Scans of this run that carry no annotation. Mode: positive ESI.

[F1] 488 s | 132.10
strong (>30%): 90.903 72.938 73.939
medium (5-30%): 89.940 56.935 90.939 71.929 113.959 55.934 62.930 62.927 114.964
weak (<5%): 62.979

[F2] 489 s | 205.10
strong (>30%): 146.060 91.049 149.022 67.053
medium (5-30%): 117.059 159.081 130.929

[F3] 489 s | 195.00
strong (>30%): 163.079 121.031 108.051
medium (5-30%): 55.050 119.086 79.055

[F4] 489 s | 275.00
strong (>30%): 217.095 130.067 142.064 188.072 229.097 159.092 211.088 167.051
medium (5-30%): 55.055 170.055

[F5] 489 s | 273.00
strong (>30%): 169.076 183.038 255.216 55.934 141.999
medium (5-30%): 101.060 72.938 214.105 111.077

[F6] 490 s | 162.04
strong (>30%): 73.028
medium (5-30%): 116.069 147.105 70.064 131.074
weak (<5%): 57.936

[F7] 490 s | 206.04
strong (>30%): 118.071

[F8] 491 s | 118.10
strong (>30%): 58.065 72.937 71.929 59.073
medium (5-30%): 89.939 55.935
weak (<5%): 56.942

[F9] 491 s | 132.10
strong (>30%): 90.903 72.936 73.936 71.930 62.931
medium (5-30%): 89.941 72.927 90.937 113.959 55.938 90.942
weak (<5%): 62.924 55.933

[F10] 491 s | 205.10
strong (>30%): 149.064 91.052 149.022 147.078 143.074 121.095 65.035

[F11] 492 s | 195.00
strong (>30%): 163.071 107.052
medium (5-30%): 121.068 177.091

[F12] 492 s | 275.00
strong (>30%): 130.064 258.065 197.112 229.102 159.094 132.080
medium (5-30%): 169.080 188.077

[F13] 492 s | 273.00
strong (>30%): 169.086 255.146 123.075 95.084 227.081 155.076
medium (5-30%): 67.054 232.032

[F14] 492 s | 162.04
strong (>30%): 73.027 116.072
medium (5-30%): 70.062 144.062 134.070

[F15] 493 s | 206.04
strong (>30%): 73.028

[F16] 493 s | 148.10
strong (>30%): 130.960

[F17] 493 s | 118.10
strong (>30%): 58.065 72.937 89.942
medium (5-30%): 55.933 71.929 59.073 76.934
weak (<5%): 59.930 56.051

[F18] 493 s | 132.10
strong (>30%): 90.902 72.938 73.938 90.942 62.929 55.933
medium (5-30%): 89.941 71.929 62.981 56.935
weak (<5%): 103.966

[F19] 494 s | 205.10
strong (>30%): 148.934 149.023 131.087 115.053 105.070 130.922

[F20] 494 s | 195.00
strong (>30%): 177.090 163.080
medium (5-30%): 136.050 79.055 91.053

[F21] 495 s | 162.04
strong (>30%): 73.028 116.068
medium (5-30%): 70.066
weak (<5%): 98.959

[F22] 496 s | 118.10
strong (>30%): 58.065 72.937 59.073 71.930
medium (5-30%): 55.934 89.939 76.931
weak (<5%): 56.944 57.059

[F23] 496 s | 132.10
strong (>30%): 90.903 72.936 73.937
medium (5-30%): 90.939 62.927 103.950 55.934 113.962 71.928 86.096 89.938

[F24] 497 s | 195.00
strong (>30%): 149.096 79.055 163.079 108.048 77.039 93.071 95.050
medium (5-30%): 121.098

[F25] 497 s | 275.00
strong (>30%): 197.123

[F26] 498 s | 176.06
strong (>30%): 113.959

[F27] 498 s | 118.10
strong (>30%): 72.937 58.065 71.928 59.074 55.934
medium (5-30%): 89.940 76.930 56.941
weak (<5%): 72.881 59.935

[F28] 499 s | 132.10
strong (>30%): 90.902 62.929 72.936 73.940
medium (5-30%): 103.955 55.933 71.930 90.976 56.933 90.942 113.959 90.933 73.946 72.927

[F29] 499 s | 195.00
strong (>30%): 163.078 135.078 135.115 167.087 77.038
medium (5-30%): 91.051 79.053

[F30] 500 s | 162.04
strong (>30%): 73.029 116.072
medium (5-30%): 70.065 55.935 82.016
weak (<5%): 99.963

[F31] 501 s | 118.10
strong (>30%): 58.065 72.937
medium (5-30%): 55.935 71.929 59.073 89.939 61.929 76.929
weak (<5%): 59.930

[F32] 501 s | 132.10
strong (>30%): 90.904 72.935 73.939 62.928
medium (5-30%): 90.940 55.936 71.931 89.939 62.981
weak (<5%): 113.955

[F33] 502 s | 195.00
strong (>30%): 135.042 133.082 163.067 163.080 136.049 121.063 67.054 77.036 108.052

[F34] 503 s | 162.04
strong (>30%): 73.029 116.072
medium (5-30%): 79.056 70.064
weak (<5%): 55.934

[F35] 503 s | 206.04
strong (>30%): 73.027 160.023

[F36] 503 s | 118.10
strong (>30%): 58.065 72.937 55.934 71.929 59.073
medium (5-30%): 89.938
weak (<5%): 59.928 58.950 76.933

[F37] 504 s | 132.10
strong (>30%): 90.902 72.933 73.937 62.929 71.928
medium (5-30%): 89.938 90.935 103.950 56.056 55.936 73.947

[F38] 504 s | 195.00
strong (>30%): 163.082 177.090 77.042 138.097 91.055
medium (5-30%): 120.053 136.045 131.087

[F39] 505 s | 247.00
strong (>30%): 246.998 157.081 145.066
medium (5-30%): 124.085

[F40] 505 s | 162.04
strong (>30%): 73.029 116.072
medium (5-30%): 70.063 144.065 77.038 73.943 72.937

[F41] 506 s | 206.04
strong (>30%): 73.030

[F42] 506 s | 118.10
strong (>30%): 58.065 72.937 71.929 55.934
medium (5-30%): 89.941 59.073 59.930 76.935 56.949
weak (<5%): 72.880

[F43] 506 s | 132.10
strong (>30%): 90.902 62.930 72.937 73.938 89.941 55.934 90.940
medium (5-30%): 72.929 62.980 71.930 103.954

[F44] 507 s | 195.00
strong (>30%): 138.100 123.080
medium (5-30%): 177.090

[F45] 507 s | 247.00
strong (>30%): 229.136 124.084 232.095 175.100
medium (5-30%): 183.142

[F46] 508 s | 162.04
strong (>30%): 73.028 116.068
medium (5-30%): 55.934 70.067 146.101 98.957 144.065
weak (<5%): 99.968

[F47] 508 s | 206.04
strong (>30%): 164.893 72.937 160.097

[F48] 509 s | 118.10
strong (>30%): 58.065 72.937 71.929
medium (5-30%): 55.935 89.940 59.073 59.929

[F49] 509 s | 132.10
strong (>30%): 90.905 72.935 73.938 55.935
medium (5-30%): 62.929 71.931 103.953 113.961 77.042

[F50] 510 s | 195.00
strong (>30%): 137.093 138.095 77.033 163.042 79.052 95.048 82.065 177.094 163.077 121.040
medium (5-30%): 81.001

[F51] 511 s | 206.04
strong (>30%): 160.072 105.065 188.071

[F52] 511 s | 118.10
strong (>30%): 58.065 72.936 55.934 71.929
medium (5-30%): 59.072 89.940 76.933
weak (<5%): 116.061

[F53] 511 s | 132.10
strong (>30%): 90.904 72.934 89.941 62.929 55.934
medium (5-30%): 71.929 72.941 90.936 86.059 62.982
weak (<5%): 103.957 90.978 90.054

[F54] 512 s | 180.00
strong (>30%): 120.950

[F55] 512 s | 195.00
strong (>30%): 138.095 137.095 163.078
medium (5-30%): 77.037 67.058 108.066 105.067 57.032 150.103 136.044

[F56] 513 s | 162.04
strong (>30%): 73.028 116.071
medium (5-30%): 70.066 55.935 134.075 126.062 120.952 121.052
weak (<5%): 82.014 57.935 88.075

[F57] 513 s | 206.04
strong (>30%): 160.102
medium (5-30%): 136.073 144.865 73.033 146.895

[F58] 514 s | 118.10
strong (>30%): 58.066 72.937
medium (5-30%): 71.930 55.934 59.073 89.938 76.933
weak (<5%): 72.079

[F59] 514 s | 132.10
strong (>30%): 72.935 89.941 90.904 71.930 62.928 73.938
medium (5-30%): 86.099 55.935 90.944

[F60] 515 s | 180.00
strong (>30%): 108.080

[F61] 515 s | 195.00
strong (>30%): 177.097 163.079
medium (5-30%): 77.036 137.095 121.067

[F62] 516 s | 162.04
strong (>30%): 73.028
medium (5-30%): 116.070 102.945 70.068 98.961 91.053 70.074

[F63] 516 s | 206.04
strong (>30%): 160.076 132.080 146.051 121.046
medium (5-30%): 73.027 70.066 107.071 117.059 51.025

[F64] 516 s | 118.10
strong (>30%): 58.064 72.937
medium (5-30%): 71.928 59.073 89.937 55.934 59.929

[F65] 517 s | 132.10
strong (>30%): 72.937 90.939 89.938 73.936 116.061 72.930
medium (5-30%): 113.954 78.045 71.929 103.952 78.040 62.930

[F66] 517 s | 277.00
strong (>30%): 93.071

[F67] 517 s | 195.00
strong (>30%): 163.073 136.048 95.051
medium (5-30%): 163.083

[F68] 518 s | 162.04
strong (>30%): 73.028 116.074
medium (5-30%): 70.065 146.094

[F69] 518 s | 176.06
strong (>30%): 92.054

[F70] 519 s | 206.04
strong (>30%): 188.068 160.077 69.072 132.042 115.050
medium (5-30%): 55.055

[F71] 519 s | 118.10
strong (>30%): 58.065
medium (5-30%): 59.073 72.937 55.935 71.927 116.059 89.938
weak (<5%): 56.049

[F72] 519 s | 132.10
strong (>30%): 72.941 90.938 62.927
medium (5-30%): 90.906 86.096 73.936

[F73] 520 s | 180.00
strong (>30%): 95.014 139.004 73.030

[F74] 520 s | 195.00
strong (>30%): 136.045 121.101
medium (5-30%): 79.054 135.078

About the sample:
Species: Mus musculus
MS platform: ABI Sciex 5600 TripleTOF
Study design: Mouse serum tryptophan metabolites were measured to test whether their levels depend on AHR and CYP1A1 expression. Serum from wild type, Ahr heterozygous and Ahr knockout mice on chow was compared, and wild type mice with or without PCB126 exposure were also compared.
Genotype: Ahr knockout (Ahr-/-)
Material: serum
Treatment: none (chow diet)
Title: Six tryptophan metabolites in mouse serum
